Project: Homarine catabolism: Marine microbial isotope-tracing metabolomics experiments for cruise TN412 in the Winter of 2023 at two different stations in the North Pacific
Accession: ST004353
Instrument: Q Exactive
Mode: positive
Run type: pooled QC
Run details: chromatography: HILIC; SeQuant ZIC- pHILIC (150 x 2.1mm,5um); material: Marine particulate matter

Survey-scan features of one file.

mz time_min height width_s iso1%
318.300 1.59 5.7e4 33 -
395.263 1.59 5.3e4 14 -
377.230 1.59 4.6e4 9 -
366.227 1.59 4.5e4 14 -
181.122 1.59 4.4e4 5 -
284.187 1.59 4.2e4 17 -
133.101 1.59 3.8e4 11 -
275.278 1.61 2.3e5 24 -
221.170 1.61 1.6e5 40 -
328.249 1.61 8.8e4 14 -
211.110 1.61 8.7e4 8 -
370.208 1.61 7.9e4 14 -
342.153 1.61 6.9e4 13 -
139.112 1.61 5.1e4 11 -
209.973 1.61 4.3e4 21 -
210.058 1.61 3.1e4 12 -
91.055 1.63 2.4e5 96 -
98.985 1.63 2.2e5 6 -
107.071 1.63 1.2e5 8 -
185.115 1.63 1.1e5 11 -
410.254 1.63 8.3e4 16 -
349.201 1.63 7.1e4 19 -
272.186 1.63 5.6e4 30 -
129.070 1.63 5.1e4 12 -
298.187 1.63 5.1e4 8 -
305.174 1.63 4.3e4 11 -
436.342 1.63 4.1e4 24 -
310.186 1.63 3.7e4 7 -
552.301 1.63 3.5e4 5 -
180.160 1.64 2.5e5 8 -
293.211 1.64 1.9e5 19 -
105.070 1.64 7.6e4 33 -
342.228 1.64 6.9e4 22 -
119.086 1.64 6.1e4 26 -
97.065 1.64 6.0e4 17 -
223.097 1.64 4.0e4 7 -
207.159 1.64 3.4e4 10 -
96.081 1.66 2.5e5 42 -
326.233 1.66 9.9e4 11 -
685.831 1.66 6.3e4 12 -
